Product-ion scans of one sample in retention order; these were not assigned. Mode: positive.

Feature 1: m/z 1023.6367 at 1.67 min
```text
184.072 Th, 1
478.337 Th, 1
496.341 Th, 23
497.348 Th, 1
502.349 Th, 1
519.322 Th, 1
528.366 Th, 1
544.336 Th, 2
762.983 Th, 2
775.989 Th, 3
952.516 Th, 2
1005.480 Th, 2
1018.699 Th, 1
1023.652 Th, 100
```

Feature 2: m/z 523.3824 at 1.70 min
```text
86.098 Th, 3
104.108 Th, 1
125.000 Th, 5
184.073 Th, 100
185.076 Th, 32
340.294 Th, 1
505.347 Th, 11
```

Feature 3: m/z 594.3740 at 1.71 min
```text
104.108 Th, 3
125.000 Th, 1
162.946 Th, 2
184.073 Th, 28
389.300 Th, 1
411.289 Th, 1
419.185 Th, 3
431.186 Th, 3
475.211 Th, 2
478.260 Th, 5
496.337 Th, 2
534.287 Th, 8
535.279 Th, 6
594.371 Th, 100
```

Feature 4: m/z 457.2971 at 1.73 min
```text
277.199 Th, 4
283.277 Th, 1
296.154 Th, 2
306.179 Th, 2
313.280 Th, 4
314.277 Th, 21
315.281 Th, 12
316.286 Th, 30
328.294 Th, 1
395.257 Th, 2
396.250 Th, 2
439.293 Th, 20
440.242 Th, 3
457.300 Th, 100
```

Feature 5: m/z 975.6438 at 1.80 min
```text
184.072 Th, 4
478.328 Th, 4
496.340 Th, 100
504.341 Th, 2
522.354 Th, 63
975.637 Th, 61
```

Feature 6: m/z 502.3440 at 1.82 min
```text
120.965 Th, 1
195.002 Th, 2
313.274 Th, 1
339.290 Th, 17
361.271 Th, 2
379.283 Th, 2
441.236 Th, 24
443.274 Th, 12
459.249 Th, 100
484.282 Th, 1
502.346 Th, 19
```

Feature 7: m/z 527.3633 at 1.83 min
```text
89.060 Th, 3
327.196 Th, 11
328.206 Th, 12
339.294 Th, 4
342.304 Th, 6
386.276 Th, 7
424.264 Th, 7
468.294 Th, 45
484.250 Th, 2
509.298 Th, 2
510.310 Th, 5
510.386 Th, 5
510.417 Th, 5
527.362 Th, 100
```

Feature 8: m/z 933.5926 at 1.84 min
```text
313.275 Th, 7
339.289 Th, 8
436.282 Th, 5
454.292 Th, 27
462.298 Th, 6
480.309 Th, 38
518.319 Th, 18
519.326 Th, 15
524.278 Th, 3
525.264 Th, 3
544.338 Th, 5
652.132 Th, 3
653.151 Th, 7
933.595 Th, 100
```

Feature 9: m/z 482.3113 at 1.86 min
```text
220.128 Th, 3
235.148 Th, 12
237.161 Th, 3
283.175 Th, 2
308.296 Th, 2
310.300 Th, 4
331.148 Th, 6
339.291 Th, 11
340.294 Th, 9
341.296 Th, 42
421.262 Th, 3
464.306 Th, 20
465.221 Th, 7
482.316 Th, 100
```

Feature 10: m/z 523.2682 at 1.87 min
```text
86.097 Th, 3
104.108 Th, 19
105.110 Th, 5
125.001 Th, 7
184.073 Th, 100
185.076 Th, 30
258.108 Th, 2
340.292 Th, 6
446.269 Th, 3
505.347 Th, 49
521.687 Th, 4
```

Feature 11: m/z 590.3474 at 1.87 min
```text
146.984 Th, 6
184.076 Th, 37
310.243 Th, 6
385.276 Th, 8
413.109 Th, 17
427.116 Th, 8
435.171 Th, 26
437.319 Th, 7
449.322 Th, 45
471.105 Th, 17
491.230 Th, 11
515.097 Th, 6
530.126 Th, 100
531.251 Th, 48
```

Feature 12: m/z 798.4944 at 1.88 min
```text
104.109 Th, 1
457.204 Th, 92
459.249 Th, 3
475.223 Th, 3
518.179 Th, 1
518.253 Th, 100
518.323 Th, 65
518.377 Th, 2
544.335 Th, 2
616.189 Th, 1
617.154 Th, 1
737.446 Th, 18
780.472 Th, 3
798.497 Th, 75
```

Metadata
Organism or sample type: Mus musculus
Sample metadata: method: positive mode; material: liver tissue (pooled); treatment: 5% ethanol diet, 10 days; genotype: Bmal1 knockdown (shBmal1 adenovirus)
Study: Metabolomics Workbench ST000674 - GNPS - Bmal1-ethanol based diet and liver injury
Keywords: Metabolomics Workbench, ST000674, MS analysis
